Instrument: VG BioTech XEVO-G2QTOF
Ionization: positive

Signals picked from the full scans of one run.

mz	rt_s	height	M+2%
184.984	4	4.3e2	-
159.969	5	3.7e2	-
159.965	5	4.1e2	-
182.985	6	6.6e2	-
163.938	8	4.0e2	-
117.934	9	4.5e2	-
163.939	10	5.2e2	-
182.984	10	4.4e2	-
143.956	11	3.9e2	-
143.959	11	4.7e2	-
163.942	11	4.1e2	-
107.949	12	3.6e2	-
97.969	13	3.6e2	-
145.929	13	4.3e2	-
118.940	14	4.9e2	-
182.983	14	4.8e2	-
186.956	15	9.6e2	-
159.968	15	5.0e2	-
118.943	16	6.0e2	-
163.939	16	5.0e2	-
143.957	16	4.6e2	-
139.964	16	3.5e2	-
142.960	17	3.5e2	-
117.934	18	4.7e2	-
163.938	18	4.2e2	-
182.985	19	4.7e2	-
128.951	19	8.8e2	-
163.940	20	4.7e2	-
143.963	21	3.9e2	-
145.930	21	4.3e2	-
182.986	22	3.7e2	-
159.969	22	3.7e2	-
113.964	22	5.6e2	-
184.986	23	4.1e2	-
145.927	24	3.5e2	-
97.970	24	3.9e2	-
145.930	24	4.2e2	11
118.942	25	6.1e2	-
159.966	26	3.7e2	-
182.988	26	3.5e2	-
186.956	27	9.8e2	-
113.963	28	5.4e2	-
159.964	28	3.5e2	-
135.948	28	5.8e2	-
117.935	29	4.4e2	-
159.965	30	3.6e2	-
143.959	30	4.5e2	-
182.984	31	4.1e2	-
143.957	31	4.2e2	-
163.940	34	5.4e2	-
96.962	34	3.9e2	-
159.965	35	4.0e2	-
143.958	35	5.4e2	-
182.987	35	3.7e2	-
145.928	36	3.5e2	-
182.985	37	4.1e2	-
143.958	40	4.9e2	-
159.968	40	4.5e2	-
96.960	40	3.8e2	-
117.934	41	5.7e2	-
265.014	43	4.2e2	-
297.942	43	4.4e2	-
316.948	43	4.0e2	-
255.939	43	3.7e2	-
385.874	43	3.5e2	-
355.938	43	4.0e2	-
231.915	43	3.6e2	-
266.015	43	3.5e2	-
288.958	43	6.7e2	-
287.957	43	4.3e2	-
297.948	43	5.0e2	-
227.986	44	8.0e2	-
497.916	44	6.7e2	-
469.915	44	4.2e2	-
271.947	44	9.7e2	-
243.000	44	7.5e2	-
287.961	44	5.8e2	-
100.024	44	4.9e2	-
83.037	44	3.6e2	-
297.944	44	8.4e2	-
451.905	44	7.5e2	-
272.944	44	6.6e2	-
240.955	44	6.2e2	-
614.894	44	5.4e2	-
204.970	44	1.0e3	-
610.888	44	9.8e2	-
185.962	44	8.8e2	-
113.009	44	6.6e2	-
499.910	44	5.5e2	-
186.956	44	4.7e2	-
337.971	44	4.0e2	-
228.968	44	7.5e2	-
413.871	44	6.3e2	60
158.012	44	5.6e2	-
868.834	44	5.2e2	-
584.894	44	1.0e3	-
94.045	44	9.8e2	-
240.951	44	8.9e2	-
66.019	44	8.4e2	-
585.893	44	7.3e2	-
316.953	44	5.7e2	-
74.032	44	5.5e2	-
242.951	44	3.9e2	-
232.922	44	3.6e2	-
752.858	44	3.4e2	-
611.889	45	8.6e2	-
497.909	45	8.5e2	-
583.897	45	7.4e2	-
454.901	45	5.0e2	-
755.362	45	3.6e2	-
452.902	45	1.1e3	-
698.873	45	4.6e2	-
753.866	45	4.5e2	-
867.840	45	4.3e2	-
840.856	45	3.9e2	-
536.891	45	3.7e2	-
413.880	45	3.7e2	-
582.895	45	1.0e3	-
413.925	45	7.9e2	-
106.004	45	7.7e2	-
298.941	45	7.7e2	-
613.889	45	7.6e2	-
413.865	45	6.0e2	-
160.993	45	4.8e2	-
265.016	45	9.3e2	-
869.844	45	5.2e2	-
586.893	45	4.1e2	-
219.985	45	1.0e3	-
356.932	45	8.6e2	15
754.865	45	6.0e2	-
755.865	45	5.6e2	-
423.954	45	5.2e2	79
871.855	45	4.9e2	-
726.865	45	4.0e2	-
387.924	45	3.6e2	-
287.960	45	6.3e2	-
528.903	45	6.2e2	-
355.934	45	5.1e2	-
204.967	45	1.0e3	-
354.933	45	1.0e3	-
288.958	45	8.7e2	-
468.908	45	6.0e2	-
470.910	45	5.5e2	-
840.845	45	3.5e2	-
452.896	45	6.7e2	-
157.015	45	6.0e2	-
266.015	45	4.0e2	-
231.918	45	3.5e2	-
314.953	45	1.0e3	-
527.901	45	6.3e2	-
414.919	45	5.4e2	-
500.909	45	4.3e2	-
243.998	46	9.1e2	-
583.891	46	6.7e2	-
644.878	46	5.9e2	-
186.957	46	4.8e2	-
263.934	46	3.4e2	-
468.914	46	6.5e2	-
413.872	46	7.3e2	-
107.001	46	6.1e2	-
288.953	46	5.8e2	-
315.955	46	3.9e2	-
198.938	46	5.9e2	-
240.952	46	5.7e2	-
309.974	46	4.0e2	-
611.900	46	4.8e2	-
272.940	46	3.9e2	-
498.901	46	5.2e2	-
583.897	46	7.0e2	-
413.869	46	6.3e2	-
414.878	46	3.8e2	-
130.965	46	3.7e2	-
219.987	46	5.4e2	-
643.868	46	5.0e2	-
297.940	46	4.8e2	-
125.986	46	3.8e2	-
185.965	46	3.5e2	-
106.003	47	6.1e2	-
434.847	47	9.7e2	-
351.888	47	8.9e2	-
329.064	47	4.6e2	-
604.776	47	8.3e2	-
436.842	47	5.0e2	-
266.924	47	4.6e2	-
602.776	47	7.3e2	-
522.810	47	4.1e2	-
492.787	47	5.4e2	-
688.730	47	4.6e2	-
686.731	47	5.0e2	-
658.714	48	7.7e2	-
574.746	48	7.6e2	-
489.787	48	7.3e2	-
824.633	48	5.7e2	-
962.552	48	4.7e2	-
994.536	48	4.2e2	-
1414.373	48	4.1e2	-
740.681	48	8.7e2	80
910.597	48	4.7e2	-
1162.494	48	4.2e2	-
937.566	48	4.1e2	-
1020.524	48	6.2e2	-
826.635	48	5.0e2	-
1078.516	48	4.8e2	-
321.874	48	7.8e2	-
1214.416	48	4.9e2	-
936.568	48	4.0e2	-
461.772	48	3.5e2	-
963.554	48	7.3e2	-
526.754	48	4.5e2	-
572.745	48	3.6e2	-
1104.495	49	3.7e2	61
1131.478	49	6.7e2	-
189.160	49	5.1e2	-
1130.454	49	9.7e2	-
966.532	49	8.8e2	-
1215.408	49	8.0e2	-
923.553	49	6.4e2	-
1469.312	49	5.0e2	-
274.874	49	7.4e2	-
1257.393	49	6.3e2	-
714.662	49	4.8e2	-
965.036	49	4.5e2	-
1049.018	49	4.3e2	-
1049.498	49	1.0e3	-
1091.483	49	7.5e2	-
1217.436	49	6.3e2	-
964.036	49	3.7e2	-
1173.444	49	9.9e2	-
1298.408	49	7.4e2	-
1468.319	49	7.4e2	-
442.792	49	5.1e2	-
795.619	49	4.9e2	-
1048.995	49	4.1e2	-
1356.354	49	4.0e2	-
1004.521	49	9.2e2	-
1342.365	49	8.6e2	-
1468.288	49	8.4e2	-
210.882	49	8.1e2	-
1259.402	49	7.8e2	-
1382.354	49	7.4e2	-
1258.424	49	7.0e2	-
714.650	49	5.7e2	-
442.798	49	4.9e2	-
1425.308	49	4.6e2	-
1175.433	49	1.1e3	20
965.533	49	1.0e3	-
1302.379	49	8.3e2	-
920.559	49	7.9e2	-
1133.445	49	6.5e2	-
526.762	49	6.2e2	-
1089.981	49	5.9e2	54
1341.356	49	5.9e2	-
1131.958	49	3.8e2	-
1088.494	50	5.9e2	-
1342.865	50	4.2e2	-
795.603	50	3.7e2	-
1413.018	50	3.6e2	-
1257.409	50	8.6e2	-
1298.380	50	8.2e2	-
1383.358	50	7.4e2	-
1469.303	50	7.3e2	37
630.689	50	7.0e2	-
1426.331	50	6.3e2	-
1172.428	50	6.1e2	-
545.720	50	5.9e2	-
1386.390	50	4.6e2	-
1468.347	50	4.2e2	-
1136.458	50	3.6e2	-
548.726	50	3.6e2	-
1412.333	50	3.5e2	-
1467.299	50	5.8e2	-
123.928	50	4.8e2	-
1007.009	50	4.8e2	-
630.697	50	4.3e2	-
1172.466	50	4.1e2	-
1008.523	50	3.6e2	-
1301.380	50	1.0e3	-
461.768	50	4.1e2	-
1341.866	50	3.5e2	-
714.658	50	6.6e2	-
882.583	50	6.6e2	-
1214.400	50	5.2e2	-
1256.410	50	4.6e2	-
461.779	50	4.1e2	-
1130.452	50	1.0e3	-
1173.436	50	9.9e2	85
1301.400	50	5.5e2	-
1383.342	50	4.0e2	-
1169.413	50	3.5e2	-
1132.477	50	9.4e2	-
616.665	50	5.8e2	-
870.548	50	5.4e2	-
585.761	50	5.1e2	-
702.631	50	4.1e2	-
526.756	50	3.8e2	-
700.634	50	3.8e2	-
583.756	51	7.0e2	-
331.870	51	6.2e2	-
868.547	51	5.0e2	-
465.040	51	6.3e2	-
536.693	51	5.2e2	-
342.101	51	3.5e2	-
196.857	51	5.6e2	-
195.976	51	5.7e2	-
165.968	51	4.5e2	-
249.908	51	4.2e2	-
260.758	51	4.4e2	-
321.845	51	9.0e2	-
291.973	51	8.4e2	-
106.085	51	3.5e2	-
455.011	51	9.4e2	-
291.977	51	9.3e2	-
335.864	51	8.4e2	-
262.758	51	5.7e2	-
263.926	51	3.9e2	-
410.987	51	1.1e3	-
286.138	51	6.2e2	-
457.011	51	3.6e2	-
455.016	51	7.4e2	-
399.092	51	5.2e2	-
214.848	51	3.8e2	-
147.076	52	6.5e2	-
214.051	52	6.1e2	-
272.977	52	3.7e2	-
174.896	52	9.8e2	-
203.052	52	5.6e2	-
225.971	52	4.3e2	-
397.859	52	4.1e2	-
162.102	52	3.5e2	-
116.034	52	7.5e2	-
336.943	52	5.9e2	-
88.038	52	3.6e2	-
298.990	52	1.0e3	-
186.016	52	1.0e3	-
184.073	52	5.2e2	-
124.076	52	4.5e2	-
286.140	52	6.3e2	-
490.172	52	3.8e2	-
394.980	52	5.4e2	-
357.024	53	8.9e2	-
134.081	53	8.6e2	-
203.051	53	4.9e2	-
343.123	53	4.3e2	-
259.115	53	7.3e2	-
279.048	53	6.5e2	-
212.856	53	4.2e2	-
98.060	53	3.8e2	-
150.066	53	4.8e2	-
336.949	53	4.3e2	-
357.248	53	4.1e2	-
235.022	53	4.5e2	-
159.077	53	4.3e2	-
304.148	53	7.3e2	-
383.077	53	5.3e2	-
322.968	53	4.8e2	-
128.042	54	6.0e2	-
204.090	54	5.6e2	-
273.145	54	6.3e2	-
243.026	54	4.8e2	-
248.061	54	3.8e2	-
144.104	54	4.9e2	-
176.091	55	1.0e3	-
324.014	55	8.8e2	-
255.113	55	4.0e2	-
357.023	55	6.0e2	-
161.093	55	4.2e2	-
470.076	55	3.9e2	-
221.029	55	3.9e2	-
205.082	55	5.2e2	-
331.955	55	3.9e2	-
304.148	55	3.8e2	-
353.084	55	1.0e3	-
255.107	55	6.7e2	-
293.063	55	5.2e2	-
243.023	55	4.4e2	-
176.093	55	1.0e3	-
323.074	55	5.3e2	-
233.983	55	4.8e2	-
302.029	55	4.5e2	-
429.939	55	4.4e2	-
517.013	55	3.6e2	-
189.041	55	4.0e2	-
291.049	55	6.5e2	-
306.005	55	6.0e2	-
161.097	55	5.0e2	-
476.164	56	8.6e2	-
231.025	56	7.9e2	-
397.035	56	3.7e2	-
259.078	56	4.0e2	-
158.961	56	3.7e2	-
837.126	56	8.1e2	-
262.040	56	4.2e2	-
458.188	56	3.5e2	-
723.190	56	5.9e2	-
494.007	56	4.6e2	-
836.122	56	8.5e2	-
243.027	56	5.8e2	-
185.131	56	3.8e2	-
502.212	56	3.8e2	-
476.160	56	6.9e2	-
